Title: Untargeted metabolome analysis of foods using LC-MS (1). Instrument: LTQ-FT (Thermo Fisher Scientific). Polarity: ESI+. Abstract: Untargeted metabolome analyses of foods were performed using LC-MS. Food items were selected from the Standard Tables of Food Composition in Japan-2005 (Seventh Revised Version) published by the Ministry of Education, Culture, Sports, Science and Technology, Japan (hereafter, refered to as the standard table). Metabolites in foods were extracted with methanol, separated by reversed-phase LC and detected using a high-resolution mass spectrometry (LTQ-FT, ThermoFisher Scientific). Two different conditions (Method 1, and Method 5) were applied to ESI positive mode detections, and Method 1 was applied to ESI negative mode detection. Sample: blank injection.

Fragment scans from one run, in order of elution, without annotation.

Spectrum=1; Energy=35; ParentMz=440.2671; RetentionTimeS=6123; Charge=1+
# mz;RelativeIntensity
194.9778;22
236.9714;19
241.1155;22
253.2757;26
282.2630;20
288.7009;22
338.1655;19
351.2068;21
353.3068;31
365.9185;29
370.0053;79
385.3323;21
386.9315;41
389.3899;24
404.9502;56
408.9716;96
422.1983;100
422.8827;47
$$$$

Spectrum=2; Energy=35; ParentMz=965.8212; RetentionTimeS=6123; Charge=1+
# mz;RelativeIntensity
421.4714;11
431.1854;72
449.1821;35
499.3828;11
683.3355;26
695.1728;15
699.3582;15
711.6075;14
713.7158;14
737.2974;44
739.3040;13
753.7468;12
864.0731;11
909.8291;23
947.9841;100
948.8417;15
949.6536;55
950.3565;19
$$$$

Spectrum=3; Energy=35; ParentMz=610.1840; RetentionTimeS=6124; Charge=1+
# mz;RelativeIntensity
267.0682;11
281.0917;6
355.0556;100
356.1600;29
370.9355;10
$$$$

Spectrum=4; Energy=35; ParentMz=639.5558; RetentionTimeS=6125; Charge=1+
# mz;RelativeIntensity
215.1575;5
249.2900;15
359.1474;5
369.1439;12
371.3253;33
372.3796;25
373.1487;11
389.2164;50
390.3926;18
406.9266;15
468.5403;6
583.9473;6
611.6068;50
612.5245;60
618.5848;5
621.4804;100
622.5987;58
623.5179;17
$$$$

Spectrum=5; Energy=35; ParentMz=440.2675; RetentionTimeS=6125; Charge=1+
# mz;RelativeIntensity
161.0861;8
168.9863;5
183.1320;5
225.1498;7
248.9478;5
278.7725;7
295.3619;5
353.2883;18
391.0446;13
409.3439;19
422.1694;100
$$$$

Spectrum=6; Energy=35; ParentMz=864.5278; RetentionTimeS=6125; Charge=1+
# mz;RelativeIntensity
315.2841;4
477.0215;12
521.0152;5
523.2200;5
621.9722;4
639.2385;8
725.1381;9
743.1708;100
743.7749;6
760.8120;7
761.4466;6
772.3915;4
796.7458;5
832.3542;5
846.7665;29
847.4554;83
$$$$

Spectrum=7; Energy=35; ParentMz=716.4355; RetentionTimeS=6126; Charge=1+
# mz;RelativeIntensity
247.1165;7
373.2052;6
400.9543;7
417.0455;11
441.3166;5
568.5080;7
611.4977;10
626.3868;10
655.2600;4
680.9454;6
699.2106;100
700.7411;11
$$$$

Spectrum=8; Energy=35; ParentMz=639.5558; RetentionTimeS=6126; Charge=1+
# mz;RelativeIntensity
187.0105;6
248.9934;8
369.2800;25
370.1480;8
371.3354;47
372.3406;20
373.3342;8
387.1470;5
388.1730;6
389.2529;57
390.4026;22
406.6976;13
411.1475;6
611.4843;69
612.5206;63
621.4767;100
622.5524;77
623.3826;16
$$$$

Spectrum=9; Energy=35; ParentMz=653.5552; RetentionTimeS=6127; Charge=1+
# mz;RelativeIntensity
215.0424;7
355.2396;8
382.7755;14
383.3942;31
389.3043;9
401.2426;17
425.2557;6
439.3010;10
443.3347;11
551.2686;8
583.2950;8
599.8152;28
619.2512;13
622.5480;10
625.6472;7
635.0596;54
635.7000;100
636.8448;12
$$$$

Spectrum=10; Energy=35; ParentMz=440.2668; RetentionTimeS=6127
# mz;RelativeIntensity
135.0835;24
143.1465;11
144.9666;8
177.1618;10
203.2052;8
246.2248;9
264.2426;18
271.0893;8
339.3896;16
344.1467;9
351.2413;8
353.1622;9
363.4019;12
366.0764;10
373.2285;14
404.7134;16
422.2675;100
423.2849;11
$$$$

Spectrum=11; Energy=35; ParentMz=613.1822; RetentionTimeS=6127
# mz;RelativeIntensity
223.2108;4
253.8989;5
269.2951;5
281.0359;10
282.3396;11
283.1078;8
286.0759;5
287.1412;5
355.0560;35
356.0794;53
357.0608;100
358.0836;42
373.1720;7
577.6927;4
581.2863;5
594.4493;26
595.4474;34
596.3764;14
$$$$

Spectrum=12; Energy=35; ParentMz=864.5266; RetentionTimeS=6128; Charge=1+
# mz;RelativeIntensity
309.3230;4
329.1633;5
353.1245;9
355.3251;7
371.4279;5
431.3227;10
504.8954;8
611.4224;6
639.3627;6
699.3636;8
723.4338;5
743.2750;77
803.2244;8
817.3961;6
820.0228;5
844.1053;5
847.1584;100
847.8416;11
$$$$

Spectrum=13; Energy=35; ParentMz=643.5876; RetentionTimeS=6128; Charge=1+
# mz;RelativeIntensity
287.0358;6
301.3500;5
313.2758;4
315.0767;8
369.0247;5
372.8174;5
419.2324;7
434.1665;6
523.0386;59
595.3602;4
609.1849;14
626.9976;100
$$$$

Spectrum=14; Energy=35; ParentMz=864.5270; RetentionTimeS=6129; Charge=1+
# mz;RelativeIntensity
355.2558;16
418.3322;4
486.5959;4
567.1669;6
626.9078;8
639.1985;26
645.3693;6
653.2968;6
731.8495;5
743.4146;26
749.7509;6
832.6121;6
847.2863;100
$$$$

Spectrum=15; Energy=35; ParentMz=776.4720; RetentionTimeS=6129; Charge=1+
# mz;RelativeIntensity
373.2845;4
477.2635;5
551.3432;5
611.2536;5
655.2627;71
716.1558;6
740.4156;6
758.2422;6
759.2148;100
$$$$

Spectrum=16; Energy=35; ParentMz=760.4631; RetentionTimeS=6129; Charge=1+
# mz;RelativeIntensity
225.1632;5
313.2207;5
373.2045;19
430.0668;7
507.4188;5
533.3609;4
639.2803;13
655.2130;7
656.2813;5
732.4115;4
742.6763;5
743.3705;100
$$$$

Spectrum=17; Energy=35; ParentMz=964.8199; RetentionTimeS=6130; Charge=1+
# mz;RelativeIntensity
347.0029;43
431.1500;15
618.1683;20
652.4485;22
657.6923;26
697.5036;17
711.8255;48
739.7626;34
755.5693;38
795.6520;32
811.8914;15
836.3002;14
878.7360;16
911.7401;27
919.1259;26
929.6431;17
947.8311;100
949.7901;36
$$$$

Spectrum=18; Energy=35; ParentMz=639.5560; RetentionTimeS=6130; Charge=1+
# mz;RelativeIntensity
188.9736;5
218.8685;4
369.4516;7
371.3022;46
373.3712;8
387.2808;15
389.2788;47
406.7907;21
430.1039;8
508.3491;4
611.5617;77
621.6136;100
$$$$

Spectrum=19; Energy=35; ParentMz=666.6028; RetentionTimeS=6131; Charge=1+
# mz;RelativeIntensity
223.2447;13
296.0955;16
385.3783;37
419.3238;23
429.3542;26
471.7550;23
480.4218;15
501.3579;13
557.2791;12
569.2239;25
581.3782;27
596.4247;26
603.7675;64
613.5572;33
617.4594;100
635.9601;32
648.5712;94
649.7319;39
$$$$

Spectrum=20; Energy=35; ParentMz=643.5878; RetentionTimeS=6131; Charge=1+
# mz;RelativeIntensity
207.1782;8
302.2236;7
372.8618;9
375.9240;8
404.3795;5
459.0679;8
523.0438;100
567.3240;9
594.9673;14
608.4212;7
612.2122;17
626.9490;92
627.6566;7
$$$$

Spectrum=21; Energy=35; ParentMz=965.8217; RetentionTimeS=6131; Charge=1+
# mz;RelativeIntensity
431.2759;58
472.0444;18
577.8190;26
635.7631;29
664.6982;16
692.2244;18
695.6390;35
739.6399;100
753.4515;20
761.6143;29
783.5042;40
825.0015;29
849.4742;23
894.0726;9
947.9771;57
950.1841;45
$$$$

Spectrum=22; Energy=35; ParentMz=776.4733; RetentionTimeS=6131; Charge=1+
# mz;RelativeIntensity
374.9828;4
546.4985;6
551.5144;7
655.2396;67
759.1543;100
760.9358;6
$$$$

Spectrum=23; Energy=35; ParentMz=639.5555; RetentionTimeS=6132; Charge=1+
# mz;RelativeIntensity
187.1107;7
188.9343;5
190.9890;4
204.8826;6
341.3828;6
343.6733;6
369.2540;6
371.3519;35
373.4011;12
389.3375;65
391.1123;5
406.9999;22
425.2012;5
523.5035;5
525.6127;7
551.2327;9
611.6155;77
621.5667;100
$$$$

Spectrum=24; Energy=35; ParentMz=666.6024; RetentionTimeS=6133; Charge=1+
# mz;RelativeIntensity
416.2425;13
457.4189;21
534.2388;9
546.1559;9
560.4479;12
568.3799;11
582.3056;24
599.2835;28
602.5676;33
610.1997;10
617.8635;7
620.4008;7
621.6842;19
624.1544;6
631.1271;26
648.2878;100
649.1003;59
651.6398;9
$$$$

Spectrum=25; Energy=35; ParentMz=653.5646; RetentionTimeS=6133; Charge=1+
# mz;RelativeIntensity
201.1244;7
204.9524;9
246.9939;10
333.1859;7
341.2124;7
355.3442;11
371.4444;11
383.2713;17
384.3359;9
389.3590;26
401.2437;9
425.4630;7
587.4574;6
599.4866;29
617.5483;15
623.4871;10
625.4891;9
635.5618;100
$$$$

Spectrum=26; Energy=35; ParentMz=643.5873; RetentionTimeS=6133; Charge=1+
# mz;RelativeIntensity
193.2328;5
315.2086;6
373.2542;8
407.8410;5
419.1493;9
433.3201;6
447.2923;8
476.2927;6
477.8431;5
523.2389;56
573.9241;8
588.0485;5
595.1084;14
609.3408;9
613.2786;6
617.4278;4
626.6328;33
627.3312;100
$$$$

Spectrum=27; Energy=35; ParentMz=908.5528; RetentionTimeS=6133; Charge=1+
# mz;RelativeIntensity
329.1373;13
477.4697;14
479.2551;9
548.9802;7
567.1386;9
608.9659;8
699.4719;8
728.5932;17
731.4284;7
743.4555;9
787.1699;52
805.8007;10
811.5985;6
847.0627;6
887.1747;17
890.0461;17
891.1629;100
891.8886;8
$$$$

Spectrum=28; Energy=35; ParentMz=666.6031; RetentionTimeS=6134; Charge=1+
# mz;RelativeIntensity
300.8749;10
303.3171;28
392.2929;13
403.8943;14
414.9006;17
500.4943;17
513.7218;14
554.6194;14
589.0740;13
594.2278;14
599.7217;14
625.2279;16
631.3555;31
634.6152;22
635.5247;36
647.8320;14
649.0647;100
650.0193;24
$$$$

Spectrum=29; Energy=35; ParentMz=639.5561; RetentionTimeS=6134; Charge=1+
# mz;RelativeIntensity
218.9375;4
300.9514;12
303.2416;4
337.1026;5
357.1212;6
369.2157;22
371.2871;23
383.3549;7
386.4670;5
389.4083;35
391.2786;5
406.3408;10
407.1390;7
553.8979;4
574.1003;4
611.5363;72
621.6260;100
622.4635;9
$$$$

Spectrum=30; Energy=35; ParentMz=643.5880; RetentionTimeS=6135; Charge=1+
# mz;RelativeIntensity
261.2569;17
301.0423;23
318.3311;33
335.8619;12
374.3298;24
375.4127;24
384.3792;43
389.9283;20
433.1758;39
451.3531;17
508.2347;48
540.4539;14
548.9011;16
568.0484;31
573.1105;63
612.3834;31
625.6947;99
626.4164;100
$$$$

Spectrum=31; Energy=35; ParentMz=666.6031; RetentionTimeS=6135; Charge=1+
# mz;RelativeIntensity
291.2339;10
337.1419;17
389.3283;50
417.3428;50
430.1502;16
441.4412;11
445.4366;22
483.5392;11
498.0554;10
521.6324;8
523.4741;9
597.5142;27
611.8477;29
618.7209;16
621.3563;15
626.3246;12
639.5124;13
649.4893;100
$$$$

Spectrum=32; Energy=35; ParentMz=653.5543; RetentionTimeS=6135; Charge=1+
# mz;RelativeIntensity
223.2308;7
271.2993;16
284.8789;12
341.1230;11
374.3811;7
383.2200;34
387.4467;12
389.1503;11
401.4035;17
443.3118;28
485.7028;10
509.4479;12
523.9048;7
540.2966;6
567.6478;12
598.8437;8
599.7591;17
635.5765;100
$$$$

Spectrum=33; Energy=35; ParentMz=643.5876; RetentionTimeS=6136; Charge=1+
# mz;RelativeIntensity
211.9235;9
221.1194;9
287.9069;6
371.3585;14
391.2935;8
413.4857;8
418.4084;7
434.2905;7
455.3455;7
526.2407;7
573.6564;9
576.4522;6
594.4335;7
612.2938;18
624.6809;14
625.7304;100
626.6994;17
627.3510;9
$$$$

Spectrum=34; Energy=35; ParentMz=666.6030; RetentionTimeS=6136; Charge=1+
# mz;RelativeIntensity
191.0940;10
265.1895;38
327.2794;11
337.3735;38
360.1038;13
363.4487;21
375.3428;9
415.3994;23
443.2388;49
504.4921;32
573.2477;100
597.3170;29
623.8494;17
649.4650;98
650.1723;39
$$$$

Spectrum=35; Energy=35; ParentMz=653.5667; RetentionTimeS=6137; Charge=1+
# mz;RelativeIntensity
263.1574;23
279.3312;33
333.3857;43
355.1950;12
383.3659;100
389.1518;47
401.2524;23
485.3008;18
532.5596;18
543.9283;15
574.3975;17
585.2725;18
597.3834;26
599.4283;34
610.4631;15
618.3776;22
625.6983;22
635.5714;98
$$$$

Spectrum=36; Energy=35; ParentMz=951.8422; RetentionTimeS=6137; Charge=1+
# mz;RelativeIntensity
397.8002;7
401.2032;7
431.5186;8
432.2372;25
435.3928;11
522.2979;12
603.3751;16
610.4310;10
699.5358;5
702.6190;13
703.4413;14
794.0712;5
832.1029;20
832.7215;6
865.8427;7
893.6885;25
936.5814;100
937.8608;93
$$$$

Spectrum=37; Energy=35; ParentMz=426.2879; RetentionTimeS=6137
# mz;RelativeIntensity
172.0973;17
201.0203;32
242.1154;26
281.2748;30
285.3488;17
298.0317;24
301.0074;22
327.0034;24
338.3362;22
339.3250;23
366.2729;26
369.9525;16
381.3413;24
384.9801;28
390.1050;63
395.1635;29
408.2888;100
409.4158;28
$$$$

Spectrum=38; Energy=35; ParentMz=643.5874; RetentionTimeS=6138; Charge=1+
# mz;RelativeIntensity
228.7787;45
314.9984;16
376.1722;33
392.3900;25
396.1489;17
433.3530;22
474.7324;20
491.8651;27
521.0345;25
528.8226;30
573.4130;20
583.4438;25
594.2571;33
601.8433;24
607.8229;22
612.1260;21
625.5582;100
626.3752;70
$$$$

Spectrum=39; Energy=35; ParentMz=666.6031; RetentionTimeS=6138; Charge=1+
# mz;RelativeIntensity
252.7725;59
311.9601;46
386.9218;18
399.0511;54
415.4364;24
495.6567;49
525.6204;14
562.0064;24
596.8517;28
618.2615;21
621.4436;21
625.7519;18
640.4547;43
649.7686;100
652.0142;15
$$$$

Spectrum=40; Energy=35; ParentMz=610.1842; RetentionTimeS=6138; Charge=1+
# mz;RelativeIntensity
186.9581;7
220.9162;10
221.9353;9
267.1118;25
269.1941;17
283.2391;10
285.8437;7
355.1376;62
356.1769;100
357.2108;52
370.9389;10
371.9634;5
488.9115;7
518.5439;10
578.8414;11
593.7319;8
594.4268;8
595.1965;17
$$$$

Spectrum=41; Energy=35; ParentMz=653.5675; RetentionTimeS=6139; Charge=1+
# mz;RelativeIntensity
214.9744;8
323.1035;8
355.3130;9
371.3783;7
374.6776;7
383.3633;45
389.3582;12
400.9813;10
443.4506;16
471.3228;9
495.5855;6
575.1387;7
599.6646;25
618.7225;8
621.5734;8
634.9944;16
635.6901;100
636.5701;6
$$$$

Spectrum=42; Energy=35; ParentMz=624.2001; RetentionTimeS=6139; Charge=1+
# mz;RelativeIntensity
199.0047;25
257.0057;10
285.0082;11
339.1274;10
340.2728;20
341.2290;13
354.7643;10
356.4125;15
371.4465;31
550.5334;15
556.7227;18
561.6400;48
563.1053;68
575.0540;18
577.7252;19
588.3643;10
605.5901;100
606.4760;96
$$$$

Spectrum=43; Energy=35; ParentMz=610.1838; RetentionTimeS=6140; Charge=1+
# mz;RelativeIntensity
221.0656;7
222.1774;5
267.0202;24
268.0166;10
269.0231;5
281.1440;17
282.0826;5
283.0301;10
355.0296;98
356.0823;100
357.0782;85
370.9905;9
371.8437;10
373.0193;5
416.0774;5
577.8883;6
593.5087;5
595.3984;15
$$$$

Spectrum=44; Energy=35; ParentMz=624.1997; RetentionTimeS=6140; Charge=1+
# mz;RelativeIntensity
231.2119;15
313.7097;23
355.0223;38
371.4189;20
373.3012;40
414.7457;21
439.4305;20
476.3021;25
489.1350;27
508.3680;26
550.7083;15
566.0746;22
567.4464;15
578.4919;40
579.3849;25
596.6499;27
605.5889;100
606.5805;71
$$$$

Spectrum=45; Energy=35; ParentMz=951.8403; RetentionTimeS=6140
# mz;RelativeIntensity
489.0039;5
697.5142;6
701.4710;6
923.3320;5
933.6731;5
935.9041;100
$$$$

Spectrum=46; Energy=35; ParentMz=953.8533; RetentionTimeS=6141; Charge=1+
# mz;RelativeIntensity
265.1714;21
431.5092;18
433.2519;16
475.1464;13
477.3709;33
504.2196;22
566.3442;11
653.8138;25
699.6155;34
703.6161;15
716.2708;13
743.5436;10
823.7443;47
832.1512;27
893.7393;24
935.6988;20
936.5053;56
937.8896;100
$$$$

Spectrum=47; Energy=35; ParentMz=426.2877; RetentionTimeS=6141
# mz;RelativeIntensity
154.1645;7
268.7039;12
274.9725;13
302.3171;6
323.3771;8
327.2712;20
328.7914;10
339.3373;8
358.7303;8
381.3711;12
391.1014;27
395.2513;16
407.7948;50
408.7505;100
409.7106;9
$$$$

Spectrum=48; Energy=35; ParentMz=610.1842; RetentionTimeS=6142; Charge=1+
# mz;RelativeIntensity
221.1985;11
251.1710;6
265.0753;5
267.1305;16
268.1192;12
269.0678;12
282.2014;12
283.2465;6
355.0618;96
356.0984;83
357.1683;100
371.0190;12
373.1326;5
417.1346;5
490.7510;5
578.2693;9
593.7790;15
595.2523;16
$$$$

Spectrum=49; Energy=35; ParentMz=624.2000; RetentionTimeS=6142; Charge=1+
# mz;RelativeIntensity
345.3818;33
355.0798;47
400.3055;27
418.3265;33
469.1465;28
472.0085;30
520.3682;13
521.2697;15
553.2079;18
565.6205;15
577.9042;34
578.5783;18
586.2928;28
588.1723;25
591.2076;13
592.7963;16
595.4206;23
605.4529;100
$$$$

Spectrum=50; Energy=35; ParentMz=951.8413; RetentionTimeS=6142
# mz;RelativeIntensity
433.2460;8
504.5787;5
551.8422;8
610.6505;6
682.9393;6
697.2979;9
910.8553;7
935.8713;100
$$$$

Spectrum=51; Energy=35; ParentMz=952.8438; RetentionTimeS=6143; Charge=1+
# mz;RelativeIntensity
342.3484;23
353.3416;7
375.4156;41
431.2955;25
521.0056;34
557.9753;14
647.5806;12
671.5805;8
698.0436;11
699.4462;19
700.3491;19
701.7587;18
797.8646;27
847.5764;7
893.1650;40
935.4284;79
936.5161;81
937.2487;100
$$$$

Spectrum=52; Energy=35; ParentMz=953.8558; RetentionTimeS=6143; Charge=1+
# mz;RelativeIntensity
322.0769;6
446.6749;9
447.4688;53
698.1724;17
705.5500;61
737.6157;17
832.5711;18
848.0442;22
871.0706;20
893.8388;25
936.6546;100
937.9792;65
$$$$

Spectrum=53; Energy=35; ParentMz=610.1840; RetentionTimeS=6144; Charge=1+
# mz;RelativeIntensity
267.0030;19
281.1740;10
355.1147;100
370.8947;4
576.9951;4
591.6347;6
$$$$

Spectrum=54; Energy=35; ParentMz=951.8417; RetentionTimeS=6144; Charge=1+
# mz;RelativeIntensity
431.1093;6
697.6774;7
701.5749;12
823.2404;5
935.1985;9
936.0195;100
$$$$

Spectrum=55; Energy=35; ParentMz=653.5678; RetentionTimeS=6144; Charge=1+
# mz;RelativeIntensity
200.9985;19
233.0547;19
278.1002;29
323.2007;30
344.3453;34
373.2821;21
383.4128;100
384.4587;43
402.1720;31
439.4274;22
444.0227;69
519.2006;50
550.0736;40
599.5370;31
626.6314;35
632.7394;45
635.9658;51
636.6432;54
$$$$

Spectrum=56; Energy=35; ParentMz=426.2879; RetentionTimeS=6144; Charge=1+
# mz;RelativeIntensity
123.1204;11
183.2148;17
201.0686;11
216.1843;13
281.1610;21
301.2179;19
312.2441;22
354.8860;13
356.2625;14
356.9066;15
366.4213;36
373.3472;23
376.6976;13
384.4078;19
391.0110;21
399.4308;23
408.4099;100
409.7069;10
$$$$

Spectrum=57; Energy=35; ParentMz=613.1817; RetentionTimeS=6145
# mz;RelativeIntensity
222.1466;7
266.9808;21
268.1039;11
269.1439;13
283.3308;13
284.0970;8
331.1862;6
355.0718;65
356.1349;71
357.0840;100
358.1481;64
371.9991;6
389.1172;6
417.1714;6
491.1888;9
579.8682;14
594.4382;13
595.3830;54
$$$$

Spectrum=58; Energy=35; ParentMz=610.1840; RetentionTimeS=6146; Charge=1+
# mz;RelativeIntensity
267.0170;16
281.1814;8
355.1536;100
371.1032;8
591.5577;7
$$$$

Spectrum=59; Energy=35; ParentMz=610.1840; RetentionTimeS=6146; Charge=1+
# mz;RelativeIntensity
221.1424;5
267.1171;11
268.1112;6
281.0111;11
282.1615;8
355.0829;100
356.1328;84
370.9775;13
371.9338;5
415.2185;5
592.6013;11
$$$$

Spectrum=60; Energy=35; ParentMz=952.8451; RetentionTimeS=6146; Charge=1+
# mz;RelativeIntensity
309.3803;4
329.2920;6
431.2047;8
432.0134;5
440.3097;17
683.7017;5
697.5330;5
702.5893;9
785.3823;4
813.3354;4
828.4389;5
831.4416;26
893.8507;13
933.9935;5
935.2532;56
936.1581;33
936.9052;100
$$$$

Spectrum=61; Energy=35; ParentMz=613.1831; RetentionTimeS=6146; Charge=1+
# mz;RelativeIntensity
223.9066;4
266.9760;17
267.8156;7
269.0945;16
282.9474;4
299.1053;6
355.1466;53
356.1205;38
357.1615;100
358.1128;41
372.1636;4
507.5617;5
568.2610;6
578.7534;5
579.9218;4
595.1213;61
596.0894;6
596.9251;6
$$$$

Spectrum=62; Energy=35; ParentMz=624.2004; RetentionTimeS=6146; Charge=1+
# mz;RelativeIntensity
355.1901;10
373.2153;100
403.3384;5
414.3314;16
575.3150;5
593.3435;8
607.2716;5
$$$$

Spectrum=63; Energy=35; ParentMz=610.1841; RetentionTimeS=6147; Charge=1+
# mz;RelativeIntensity
267.0441;12
281.1688;8
355.0885;100
591.6024;7
$$$$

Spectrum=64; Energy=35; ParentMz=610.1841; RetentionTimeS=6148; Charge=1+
# mz;RelativeIntensity
267.0865;14
268.1415;6
281.1014;10
355.0604;100
356.1437;37
370.9678;8
$$$$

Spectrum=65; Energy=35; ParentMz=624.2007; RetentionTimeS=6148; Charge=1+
# mz;RelativeIntensity
243.0254;13
255.2108;23
257.1566;8
267.1966;23
373.2358;100
374.1934;50
389.2493;37
391.2911;35
449.4142;10
477.7642;11
547.9976;8
561.5159;10
576.1381;12
589.1135;5
606.5430;23
607.1863;45
$$$$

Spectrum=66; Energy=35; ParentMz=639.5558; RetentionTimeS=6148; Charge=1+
# mz;RelativeIntensity
260.8679;26
311.1440;33
336.9820;19
369.1449;46
371.3901;33
389.3076;100
390.3946;53
407.7780;23
470.3092;22
546.0927;45
553.4066;25
569.8562;18
573.6528;24
611.9070;19
612.6570;36
621.6364;40
622.4803;97
623.5962;86
$$$$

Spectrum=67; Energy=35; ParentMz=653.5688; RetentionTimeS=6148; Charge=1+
# mz;RelativeIntensity
201.0787;9
323.3796;15
342.3688;7
354.0694;11
383.4113;63
401.1548;11
402.3668;25
403.3827;8
408.0295;12
516.6725;6
597.3126;8
599.6002;11
605.7737;6
618.7246;16
623.2906;10
635.0604;8
636.5396;100
637.4503;16
$$$$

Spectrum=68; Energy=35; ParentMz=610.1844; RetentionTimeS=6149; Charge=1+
# mz;RelativeIntensity
267.0532;15
268.1240;5
281.2332;8
355.0786;100
356.1165;44
370.9334;4
$$$$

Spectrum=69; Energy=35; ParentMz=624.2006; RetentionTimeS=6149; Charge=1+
# mz;RelativeIntensity
341.0811;6
349.2982;7
355.1410;14
356.2891;13
362.0994;7
373.2634;100
390.0622;26
390.9780;21
480.8110;18
527.8183;9
568.3327;20
575.7015;15
579.3763;25
593.3111;6
606.3874;27
607.3550;6
$$$$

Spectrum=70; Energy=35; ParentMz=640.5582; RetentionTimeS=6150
# mz;RelativeIntensity
203.1407;8
211.2190;13
234.2856;24
353.2228;14
370.3085;11
371.7894;16
372.4401;9
389.3710;15
390.3532;12
406.7463;9
407.7878;29
521.5639;19
531.4942;29
544.5907;23
555.7735;11
604.7653;15
621.3314;69
622.5114;100
$$$$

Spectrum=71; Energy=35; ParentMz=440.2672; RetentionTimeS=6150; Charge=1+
# mz;RelativeIntensity
143.1563;11
171.0414;12
201.2495;12
227.0221;53
310.3597;40
340.3551;15
345.3576;22
353.3845;16
364.6666;39
365.8347;50
370.9135;18
391.2965;42
394.0086;14
399.2669;75
409.3257;36
411.8260;77
422.2081;100
423.1082;25
$$$$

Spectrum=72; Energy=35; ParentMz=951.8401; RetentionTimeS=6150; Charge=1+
# mz;RelativeIntensity
353.0983;8
401.3803;7
429.2579;6
431.2786;14
446.9501;6
477.0995;9
637.0957;6
697.8915;6
698.6054;6
702.3906;8
715.4982;9
741.0045;8
831.4370;37
858.6458;6
893.7288;26
935.1941;43
936.0964;77
936.9841;100
$$$$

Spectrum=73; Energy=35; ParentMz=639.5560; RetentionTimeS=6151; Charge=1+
# mz;RelativeIntensity
257.1356;16
319.0712;19
369.1873;26
370.3659;32
388.3824;16
389.2952;50
390.2798;35
410.1932;12
414.1864;11
554.4520;15
582.7907;11
606.6974;13
608.9286;12
609.5806;28
612.8129;22
621.4417;49
622.4447;100
623.4564;52
$$$$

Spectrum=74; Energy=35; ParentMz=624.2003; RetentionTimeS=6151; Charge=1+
# mz;RelativeIntensity
182.9791;8
242.7752;11
263.2036;23
266.7766;38
293.1650;26
355.2327;32
371.4133;9
373.3168;100
374.1376;54
414.3914;15
416.4547;6
445.3782;6
510.0983;10
526.6816;18
565.0905;18
581.8847;15
582.7039;14
609.4094;8
$$$$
